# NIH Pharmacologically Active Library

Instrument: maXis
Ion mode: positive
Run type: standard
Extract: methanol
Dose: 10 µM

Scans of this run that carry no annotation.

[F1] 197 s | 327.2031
53.026:203
99.040:317
102.094:245
116.930:174
123.117:413
124.123:245
126.053:317
143.097:604
144.065:185
145.050:353
145.067:389
146.050:161
156.102:275
159.068:281
160.076:365
171.071:245
176.095:335
178.076:329
179.093:269
184.133:353
191.109:281
192.101:221
194.856:287
202.109:999
213.072:215
216.119:239
222.818:209
226.126:197
227.141:197
228.111:168
229.126:203
249.115:263
253.945:227
284.185:197
299.978:215
324.218:161

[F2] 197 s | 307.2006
102.090:446
103.084:396
111.044:371
115.038:355
116.106:999
121.064:347
123.118:388
134.847:305
138.135:363
141.049:330
142.122:149
145.052:347
159.062:322
177.103:330
188.859:305
197.104:339
202.104:305
202.135:99
203.113:339
216.131:239
246.133:297
258.971:330
282.915:281

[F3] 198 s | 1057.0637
133.982:143
136.071:351
140.067:129
181.042:218
209.108:208
213.189:203
241.073:223
285.135:153
329.078:208
437.371:208
469.885:178
524.886:148
586.761:158
610.098:188
612.071:223
617.866:158
640.804:158
642.750:99
676.206:208
693.866:74
714.805:153
761.599:228
761.786:129
791.667:134
886.704:89
918.075:183
918.727:193
919.179:173
943.488:109
943.985:999
945.000:292
946.755:89
948.502:119
977.948:163
983.989:84
1053.738:94

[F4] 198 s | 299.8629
95.085:439
98.998:329
99.044:373
101.025:494
102.090:659
103.053:373
103.975:307
107.085:516
108.074:702
115.042:472
115.981:187
116.107:999
123.116:406
124.121:505
125.114:582
128.104:384
134.956:329
142.120:494
145.052:999
146.047:373
146.970:714
172.119:505
173.134:439
178.999:461
183.911:165
184.092:505
186.085:220
199.178:417
202.108:395
203.107:494
204.107:670
211.095:362
212.918:340
268.167:318
282.276:373
284.185:395

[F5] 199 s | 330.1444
95.081:284
102.092:310
115.066:321
123.043:174
123.115:216
138.897:137
143.084:247
145.048:231
147.052:189
148.058:147
151.037:163
154.987:179
156.106:195
162.987:252
163.068:252
171.068:221
174.980:184
184.084:221
189.097:247
192.117:373
202.105:999
216.123:531
216.239:74
216.822:95
227.132:189
228.117:158
234.934:158
246.921:315
261.102:179
282.125:189
284.843:63
324.207:210
328.147:152
328.208:179

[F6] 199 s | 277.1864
91.886:170
100.074:999
120.985:211
123.117:202
152.034:225
156.091:41
159.064:119
170.964:165
191.900:133
198.933:206
199.925:234
202.107:165
203.919:220
216.939:243
230.075:183
234.953:147
235.951:192
244.101:202
267.028:188

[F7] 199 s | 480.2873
108.073:493
119.058:610
119.086:584
135.125:506
155.085:506
160.055:752
160.115:999
181.091:493
183.113:558
188.146:519
201.146:480
202.121:558
203.083:571
204.092:545
212.141:532
215.079:674
222.135:480
235.111:571
236.153:635
247.102:519
248.945:830
277.129:597
289.156:506
300.188:493
331.210:687
340.237:506
354.195:986
365.147:623
381.211:493
384.217:713
386.228:662
400.244:506
418.254:817
438.792:519
448.271:921
477.814:480

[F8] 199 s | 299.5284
95.087:302
99.042:266
101.023:323
116.101:331
121.055:402
123.115:359
126.060:431
136.036:237
136.143:194
137.958:345
138.908:295
142.124:554
144.058:288
145.051:216
155.071:208
159.065:381
161.074:237
161.094:266
162.078:388
178.890:180
184.100:395
198.852:338
200.182:251
202.107:999
203.101:280
206.903:244
211.017:309
216.132:453
221.904:367
223.047:230
225.031:388
227.054:266
240.884:288
284.172:172

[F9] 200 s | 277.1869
100.013:108
100.045:85
100.075:999
101.077:78
107.972:94
119.040:82
119.079:85
121.062:96
131.058:89
133.980:94
140.136:85
142.006:78
145.041:78
145.089:119
149.016:137
159.879:92
167.093:105
169.961:76
185.114:250
189.859:73
198.047:94
198.929:121
199.925:89
200.931:80
212.915:85
216.938:105
221.928:73
229.107:124
232.949:115
234.954:117

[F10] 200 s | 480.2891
108.084:139
132.086:130
152.079:130
154.078:136
165.062:136
167.086:157
172.085:136
176.103:173
180.194:160
184.106:136
187.107:164
188.917:133
190.118:127
198.145:130
213.127:127
220.803:130
235.124:182
241.171:130
254.170:154
260.126:142
261.279:154
265.128:133
266.160:130
271.935:139
278.191:139
303.209:166
328.937:170
334.880:130
354.204:451
372.218:145
373.232:139
384.209:142
399.233:133
418.261:270
448.264:281
480.295:999

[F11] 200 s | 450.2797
110.096:479
124.132:377
125.052:591
158.966:336
162.111:469
178.890:479
202.107:449
206.153:336
216.125:530
220.129:459
224.119:459
251.136:377
252.152:398
255.205:500
257.165:326
283.179:449
284.173:408
289.986:540
294.077:500
296.204:428
297.157:398
316.215:387
319.006:398
320.879:438
321.132:438
322.246:326
324.203:367
338.210:387
341.244:326
360.242:408
368.040:367
388.261:326
402.026:418
418.245:601
419.260:714
450.275:999

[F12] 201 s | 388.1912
102.090:209
123.123:315
132.899:175
136.980:315
149.024:262
152.096:209
158.856:189
164.962:223
167.062:199
177.024:296
184.131:223
184.183:189
185.821:194
186.063:242
190.073:175
202.103:233
202.923:276
204.801:238
231.087:281
232.086:189
234.038:228
245.102:257
247.117:839
249.115:204
257.107:223
273.131:209
280.946:252
290.156:684
292.084:301
300.150:179
315.189:194
318.889:213
319.127:194
363.237:189
373.190:218
388.191:999

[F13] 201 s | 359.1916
102.090:187
103.877:177
105.067:143
116.107:251
133.062:177
145.054:212
164.109:162
165.053:999
165.087:167
166.058:187
194.922:212
205.888:256
216.939:128
229.931:202
270.113:153
293.170:187
294.770:246
301.009:143
345.752:123

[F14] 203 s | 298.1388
100.929:659
118.033:531
121.025:786
131.049:829
143.106:563
144.058:606
145.048:584
146.068:531
147.084:712
151.068:914
155.068:531
165.018:617
171.863:553
178.079:648
179.078:563
182.032:584
191.076:531
191.094:563
195.078:882
196.047:531
197.055:786
207.081:563
222.857:542
223.113:617
224.080:882
225.079:584
225.103:553
238.096:999
241.088:531
251.068:765
251.095:553
253.081:563
253.127:553
255.100:531
268.070:648
280.124:829

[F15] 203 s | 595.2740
146.910:400
157.095:431
174.089:631
175.987:358
176.106:925
190.090:368
236.117:400
238.100:368
241.085:368
268.092:379
284.127:621
295.126:568
297.133:789
298.143:999
298.260:421
310.139:978
347.167:368
352.966:505
353.112:389
387.145:358
387.192:673
398.164:410
400.155:463
403.140:379
410.172:389
416.185:337
434.981:410
455.203:358
455.925:389
506.217:494
509.173:358
509.204:400
521.179:389
549.230:494
564.242:862
568.275:379

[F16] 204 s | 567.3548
110.098:419
123.115:588
130.972:316
166.164:411
166.898:338
167.159:279
169.101:323
174.078:309
188.062:294
202.108:529
203.113:375
228.117:389
228.147:323
228.171:301
245.156:455
271.155:272
284.188:360
284.209:367
284.910:309
285.181:287
286.182:294
287.996:309
292.050:294
317.065:360
338.859:257
364.973:316
414.979:397
430.815:264
446.522:309
485.277:654
488.925:294
494.318:257
504.320:264
524.316:287
526.817:272
567.363:999

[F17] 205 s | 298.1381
98.095:323
107.050:281
119.871:251
123.112:275
142.082:329
145.047:299
152.059:239
164.124:311
167.083:239
169.064:239
171.102:233
174.054:269
174.086:359
181.101:245
189.072:508
190.078:562
191.085:999
192.082:281
202.108:401
203.084:281
203.113:365
209.093:275
213.093:245
218.066:269
219.078:814
234.108:293
237.089:413
238.098:239
241.091:233
252.073:257
259.096:329
264.108:269
265.093:269
266.088:251
268.079:287
268.891:365

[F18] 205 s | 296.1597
67.908:519
84.887:480
97.936:423
121.007:355
128.104:509
146.050:451
160.075:509
162.070:375
176.064:413
177.140:480
189.074:413
190.078:903
190.952:461
191.085:807
191.114:509
192.091:403
198.053:451
200.061:461
202.107:394
203.110:384
203.132:384
205.106:394
217.758:538
219.080:999
220.089:394
220.859:451
222.047:432
225.094:451
226.075:413
229.071:461
234.114:538
235.069:365
237.085:807
244.870:375
244.901:365
254.090:480

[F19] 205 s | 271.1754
99.048:160
106.096:189
111.011:222
116.099:164
138.047:210
139.961:97
141.016:172
154.066:180
155.957:55
170.091:227
171.107:118
182.091:118
183.062:147
183.108:101
184.104:277
184.130:243
185.014:189
185.116:999
186.123:197
196.111:147
196.959:147
197.115:185
198.127:609
199.133:357
200.145:168
201.033:248
210.122:180
211.932:155
212.147:206
213.151:143
213.913:50
216.933:126
226.159:222
229.825:147
231.860:122
269.120:55

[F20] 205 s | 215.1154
105.039:246
113.987:230
115.050:192
117.066:246
123.979:262
124.985:251
130.065:187
131.077:235
134.947:310
138.063:219
142.067:224
143.068:219
144.062:256
144.079:475
152.034:240
154.059:256
155.075:529
156.081:278
157.067:208
159.069:299
160.075:192
161.069:182
169.057:256
171.095:465
172.100:999
173.097:214
174.057:240
174.090:556
184.062:251
185.067:422
198.011:187
198.086:401
199.084:182
200.094:780
202.957:219
215.118:609

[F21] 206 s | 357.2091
77.958:185
82.878:179
91.049:130
99.032:160
99.046:160
100.043:130
102.029:151
103.055:136
115.038:413
116.111:179
116.848:173
123.117:524
123.890:200
126.050:170
137.138:123
140.136:130
143.093:278
144.081:364
145.050:228
156.101:296
159.019:148
159.067:398
180.103:123
193.101:123
202.106:262
212.091:151
212.136:157
216.123:999
227.136:139
228.135:173
229.116:133
243.141:130
245.146:148
246.152:148
277.139:130
285.929:145

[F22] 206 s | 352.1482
91.974:296
102.090:416
104.982:268
105.030:694
109.088:370
136.070:361
140.959:74
143.087:296
143.125:92
145.048:462
149.056:407
150.065:361
159.040:999
160.045:296
166.160:370
180.101:490
184.035:351
202.101:314
203.913:389
208.932:148
209.952:278
212.119:407
230.127:351
231.112:426
238.274:361
238.975:305
239.086:916
240.091:370
253.982:231
267.021:370
277.898:481
282.945:490
289.061:389
291.071:361
334.884:46

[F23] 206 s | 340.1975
56.932:549
85.941:380
86.898:370
99.967:420
119.066:370
123.041:240
145.047:390
175.022:440
194.097:779
195.104:729
196.091:440
196.116:460
200.032:210
205.092:450
210.084:390
213.037:539
228.075:330
229.122:220
230.943:310
239.117:999
242.115:380
246.142:430
247.111:330
252.143:280
266.917:380
297.222:559
298.177:300
337.102:150

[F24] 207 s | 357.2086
99.042:237
100.051:256
102.088:275
115.036:282
115.064:346
119.073:340
121.060:391
123.112:269
123.140:237
135.087:301
140.145:371
142.022:295
143.073:250
143.092:352
144.080:999
145.054:371
159.066:967
169.106:275
170.039:275
176.090:237
180.109:352
201.070:314
202.105:538
203.101:256
206.096:237
212.126:275
216.121:922
226.150:295
243.197:263
245.144:256
252.921:333
282.065:282
298.195:288
308.172:256
354.186:256
355.194:263

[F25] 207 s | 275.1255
55.039:160
78.062:137
104.980:156
105.854:141
117.057:160
118.066:134
119.069:134
123.118:156
125.007:160
127.007:108
130.003:89
130.126:130
138.014:108
144.035:160
154.063:111
154.157:156
167.072:769
167.848:163
168.072:115
175.075:119
180.080:160
189.163:167
193.082:115
194.104:178
196.108:163
197.994:123
199.923:160
201.039:260
202.035:182
203.028:145
204.041:152
216.945:97
230.033:167
230.071:999
231.074:149
232.068:427

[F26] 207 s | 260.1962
84.939:261
84.964:532
117.070:510
122.107:510
123.118:369
127.018:315
132.998:402
152.880:282
162.127:999
171.068:348
172.118:315
172.148:163
176.098:500
185.120:489
195.103:500
203.118:413
203.840:54
208.915:510
214.117:163
228.123:391
242.187:858
242.912:521
247.174:413

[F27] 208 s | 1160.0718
186.920:316
191.073:124
216.125:230
235.084:254
239.089:999
239.160:186
241.071:199
242.063:267
391.232:105
529.236:81
559.823:285
560.699:143
599.710:261
628.848:304
654.775:149
703.663:81
739.212:143
773.604:105
781.736:161
794.829:149
804.714:149
819.820:105
860.607:242
884.506:130
896.028:192
904.670:136
908.985:192
910.564:124
925.708:168
931.385:285
935.112:130
936.653:261
943.488:329
944.026:81
1026.266:118
1067.858:149

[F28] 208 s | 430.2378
46.952:58
59.973:62
95.083:56
99.004:61
99.044:462
102.091:76
103.092:61
110.977:56
115.040:325
116.041:89
122.072:58
123.116:226
127.870:62
128.930:77
138.019:62
141.942:64
144.067:108
159.065:607
160.076:65
161.068:65
170.075:60
173.089:61
177.095:205
184.138:69
185.182:68
191.062:68
202.022:72
216.120:999
217.126:252
218.120:76
220.897:61
242.137:105
243.145:56
285.183:69
322.933:64
354.864:62

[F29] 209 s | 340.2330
53.997:114
81.993:162
114.094:120
116.050:143
117.057:140
118.065:143
159.112:108
163.149:111
169.059:114
170.928:127
172.904:155
176.958:159
177.888:120
179.079:143
189.010:105
192.999:136
194.070:282
194.096:999
194.784:149
195.045:165
195.101:657
195.988:105
196.107:301
205.058:171
206.926:136
221.110:152
222.104:140
225.017:146
233.254:162
238.813:105
239.116:266
240.119:130
277.955:143
286.178:155
297.861:117
299.199:165

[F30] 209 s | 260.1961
96.081:108
103.051:136
107.083:97
110.098:133
111.843:159
117.068:114
121.060:145
123.857:167
126.895:99
130.074:196
131.086:145
135.973:148
143.082:290
145.104:116
147.067:114
152.039:153
160.112:116
162.127:860
162.949:133
174.126:275
175.135:150
185.128:133
195.935:108
219.114:133
225.154:99
227.838:97
231.031:150
240.168:97
241.122:102
242.188:934
243.151:97
244.195:148
244.817:102
245.179:94
258.181:125
260.196:999

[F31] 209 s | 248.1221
49.974:126
79.983:76
109.044:178
146.057:81
147.043:113
158.899:47
159.040:999
160.040:87
194.939:131
212.921:121
214.915:89
229.855:73
241.026:76
246.130:97

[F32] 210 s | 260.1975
66.091:106
91.052:136
103.051:121
112.106:139
113.118:112
115.048:136
117.072:293
118.078:136
123.879:100
129.068:115
136.052:121
138.133:178
140.957:112
143.948:100
145.096:145
146.107:130
161.946:175
162.127:640
163.129:145
174.130:151
175.130:112
176.939:112
184.103:106
197.946:115
204.773:118
206.920:145
209.108:121
219.090:112
228.060:103
234.078:145
234.953:151
242.189:999
243.189:133
244.204:130
258.177:136
260.199:362

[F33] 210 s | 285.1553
54.076:256
90.933:271
92.058:271
93.065:291
98.094:231
100.111:999
101.114:251
105.067:236
108.079:241
109.067:226
109.100:266
119.083:613
123.074:236
124.111:909
141.954:231
144.044:286
145.044:236
145.104:256
146.115:226
157.095:226
159.119:226
161.134:371
162.131:432
170.954:236
173.131:422
174.123:226
179.151:231
186.139:241
189.158:226
192.018:261
192.078:361
193.090:231
213.161:417
223.068:271
229.041:241
271.201:336

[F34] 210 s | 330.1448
97.967:511
123.045:444
135.056:533
136.071:577
139.054:455
145.046:366
147.064:577
149.072:400
150.070:366
150.905:422
151.038:799
163.086:422
171.092:411
176.090:500
178.097:377
183.038:411
192.119:921
193.090:577
193.126:621
201.242:444
202.108:488
221.161:422
224.906:477
228.123:488
245.886:411
246.127:422
254.081:555
256.890:444
261.067:999
262.068:466
269.934:611
279.081:511
288.168:488
298.088:488
323.222:511
330.143:444

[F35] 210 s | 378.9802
74.973:103
104.051:163
115.052:109
117.070:106
126.004:145
128.955:166
135.838:106
143.080:127
165.016:133
169.098:130
182.966:308
183.970:139
184.966:157
185.006:139
202.104:121
214.216:163
215.114:196
217.884:106
227.051:184
230.042:145
231.082:133
241.054:389
260.151:112
261.883:827
263.882:999
263.956:106
265.883:543
271.086:112
274.198:115
281.948:112
283.089:284
296.043:118
300.088:121
313.201:106
322.128:133
331.222:133

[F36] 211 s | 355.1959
81.919:42
93.019:44
115.044:44
134.093:73
135.094:42
143.074:41
144.080:999
145.082:89
150.068:41
162.941:49
180.101:72
184.065:43
195.106:42
212.128:189
213.120:61
224.127:106
232.115:45
248.107:51
338.168:42
355.199:255

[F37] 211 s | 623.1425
90.098:87
158.197:72
167.083:122
177.045:113
192.954:98
193.862:145
236.071:90
242.112:90
258.888:78
278.922:84
281.270:122
288.959:93
295.752:153
318.825:78
319.924:101
320.202:70
321.171:96
322.014:98
322.073:999
322.125:122
322.308:70
323.073:243
323.126:84
324.062:576
325.068:148
325.136:113
325.269:75
325.944:70
326.282:78
328.125:130
338.987:119
342.065:151
390.198:113
403.948:107
461.997:110
477.062:93

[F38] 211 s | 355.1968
108.080:45
115.053:59
117.069:152
144.080:999
145.084:74
146.098:47
162.090:45
194.094:55
212.129:428
213.130:65
224.127:98
260.145:40
308.175:51
338.177:45
355.201:417

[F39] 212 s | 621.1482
116.101:238
166.081:160
193.087:144
208.828:144
237.041:177
284.846:148
296.101:132
320.090:156
321.196:160
322.068:999
323.047:185
323.075:148
323.129:111
324.068:321
324.168:49
325.064:58
340.076:148
340.109:164
342.838:111
342.919:123
354.186:132
355.209:197
356.880:127
370.783:152
374.001:99
377.896:140
393.862:197
441.795:189
442.380:185
455.912:206
464.782:148
515.267:132
523.127:107
531.216:53
537.972:181

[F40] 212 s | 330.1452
110.102:312
116.109:583
117.842:437
122.834:354
123.037:375
123.052:479
133.044:603
135.060:375
136.067:458
139.083:468
145.046:448
148.060:354
151.037:905
154.002:375
162.048:635
164.094:614
165.092:416
177.026:416
178.106:541
179.101:323
192.115:999
201.061:385
202.103:541
214.918:593
216.128:302
216.968:364
220.099:427
227.054:479
233.059:552
251.862:479
254.913:541
261.067:250
274.828:416
279.081:312
310.212:343
330.147:687
